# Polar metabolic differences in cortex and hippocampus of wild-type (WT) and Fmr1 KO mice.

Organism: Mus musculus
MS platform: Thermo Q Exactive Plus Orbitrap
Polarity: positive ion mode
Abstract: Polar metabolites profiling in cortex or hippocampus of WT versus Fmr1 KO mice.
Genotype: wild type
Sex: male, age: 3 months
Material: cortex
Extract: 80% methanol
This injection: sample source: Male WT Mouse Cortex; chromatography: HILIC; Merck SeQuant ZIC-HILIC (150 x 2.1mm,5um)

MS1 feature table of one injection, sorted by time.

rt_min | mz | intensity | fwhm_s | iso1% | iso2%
2.38 | 115.054 | 3.7e4 | 15 | - | -
2.38 | 225.196 | 3.4e4 | 16 | - | -
2.40 | 134.071 | 1.7e5 | 19 | - | -
2.40 | 168.102 | 1.1e5 | 26 | - | -
2.40 | 212.128 | 4.1e4 | 6 | - | -
2.40 | 170.081 | 3.7e4 | 9 | - | -
2.43 | 116.107 | 9.6e4 | 42 | - | -
2.43 | 169.097 | 7.9e4 | 38 | - | -
2.43 | 150.091 | 3.3e4 | 15 | - | -
2.45 | 120.089 | 5.5e4 | 42 | - | -
2.45 | 242.175 | 4.6e4 | 13 | - | -
2.45 | 930.482 | 4.4e4 | 28 | - | -
2.45 | 118.091 | 4.3e4 | 16 | - | -
2.45 | 222.079 | 4.1e4 | 32 | - | -
2.45 | 186.185 | 4.1e4 | 16 | - | -
2.45 | 192.159 | 3.8e4 | 10 | - | -
2.45 | 227.102 | 3.7e4 | 17 | - | -
2.45 | 127.075 | 2.9e4 | 15 | - | -
2.47 | 83.061 | 2.1e5 | 28 | - | -
2.47 | 192.069 | 1.6e5 | 33 | - | -
2.47 | 181.026 | 1.2e5 | 19 | - | -
2.47 | 400.244 | 6.1e4 | 38 | - | -
2.47 | 134.118 | 4.4e4 | 31 | - | -
2.47 | 104.053 | 3.7e4 | 12 | - | -
2.47 | 146.063 | 3.6e4 | 17 | - | -
2.50 | 89.060 | 2.3e5 | 54 | - | -
2.50 | 212.087 | 1.2e5 | 36 | - | -
2.50 | 941.974 | 5.0e4 | 25 | - | -
2.50 | 136.084 | 3.5e4 | 6 | - | -
2.52 | 162.112 | 1.1e5 | 29 | - | -
2.55 | 122.081 | 2.5e5 | 49 | - | -
2.55 | 168.123 | 1.1e5 | 28 | - | -
2.55 | 277.199 | 7.7e4 | 38 | - | -
2.55 | 243.088 | 5.9e4 | 26 | - | -
2.55 | 297.242 | 4.3e4 | 35 | - | -
2.55 | 182.009 | 3.7e4 | 20 | - | -
2.57 | 350.171 | 1.5e5 | 117 | - | -
2.57 | 154.086 | 1.2e5 | 54 | - | -
2.57 | 159.075 | 6.9e4 | 13 | - | -
2.57 | 941.472 | 5.6e4 | 31 | - | -
2.57 | 101.116 | 5.0e4 | 25 | - | -
2.57 | 183.095 | 4.5e4 | 12 | - | -
2.57 | 136.112 | 4.2e4 | 10 | - | -
2.57 | 389.345 | 3.9e4 | 15 | - | -
2.57 | 220.133 | 3.9e4 | 26 | - | -
2.57 | 707.540 | 3.4e4 | 9 | - | -
2.60 | 139.075 | 2.2e5 | 28 | - | -
2.60 | 203.139 | 1.5e5 | 39 | - | -
2.60 | 144.102 | 1.4e5 | 33 | - | -
2.60 | 157.086 | 9.8e4 | 26 | - | -
2.60 | 255.065 | 7.1e4 | 23 | - | -
2.60 | 167.047 | 3.3e4 | 7 | - | -
2.60 | 186.222 | 2.8e4 | 12 | - | -
2.62 | 100.076 | 2.6e5 | 32 | - | -
2.62 | 143.082 | 4.0e4 | 7 | - | -
2.62 | 150.077 | 4.0e4 | 17 | - | -
2.62 | 164.107 | 4.0e4 | 10 | - | -
2.62 | 176.093 | 3.4e4 | 17 | - | -
2.62 | 229.236 | 2.7e4 | 10 | - | -
2.64 | 111.081 | 1.8e5 | 29 | - | -
2.67 | 134.081 | 1.3e5 | 23 | - | -
2.67 | 302.196 | 4.0e4 | 22 | - | -
2.67 | 184.097 | 3.7e4 | 10 | - | -
2.69 | 298.097 | 5.7e5 | 26 | - | -
2.69 | 206.139 | 1.3e5 | 30 | - | -
2.69 | 204.069 | 1.1e5 | 54 | - | -
2.69 | 174.022 | 1.0e5 | 25 | - | -
2.69 | 128.071 | 9.9e4 | 48 | - | -
2.69 | 286.958 | 8.4e4 | 41 | - | -
2.69 | 284.961 | 8.4e4 | 49 | - | -
2.69 | 188.129 | 8.3e4 | 114 | - | -
2.69 | 663.453 | 5.4e4 | 26 | - | -
2.69 | 339.264 | 4.4e4 | 19 | - | -
2.69 | 85.051 | 4.1e4 | 22 | - | -
2.69 | 129.066 | 3.8e4 | 7 | - | -
2.72 | 168.069 | 4.4e5 | 6 | - | -
2.72 | 134.060 | 7.2e4 | 25 | - | -
2.72 | 155.082 | 6.3e4 | 16 | - | -
2.72 | 357.213 | 5.9e4 | 28 | - | -
2.72 | 166.098 | 5.1e4 | 13 | - | -
2.72 | 122.097 | 4.9e4 | 23 | - | -
2.72 | 343.295 | 4.5e4 | 9 | - | -
2.74 | 127.050 | 4.3e5 | 35 | - | -
2.74 | 188.092 | 4.8e4 | 7 | - | -
2.74 | 216.123 | 3.1e4 | 9 | - | -
2.74 | 199.108 | 2.8e4 | 13 | - | -
2.74 | 281.247 | 2.8e4 | 9 | - | -
2.76 | 299.100 | 7.7e4 | 28 | - | -
2.76 | 128.954 | 6.9e4 | 36 | - | -
2.76 | 202.107 | 6.0e4 | 41 | - | -
2.76 | 118.069 | 5.3e4 | 35 | - | -
2.76 | 174.058 | 4.5e4 | 31 | - | -
2.76 | 420.332 | 4.1e4 | 33 | - | -
2.76 | 229.155 | 4.1e4 | 9 | - | -
2.79 | 104.107 | 4.5e5 | 6 | - | -
2.79 | 127.039 | 1.4e5 | 19 | - | -
2.79 | 127.087 | 8.3e4 | 25 | - | -
2.79 | 428.275 | 7.9e4 | 36 | - | -
2.79 | 182.118 | 5.0e4 | 28 | - | -
2.79 | 152.107 | 4.6e4 | 39 | - | -
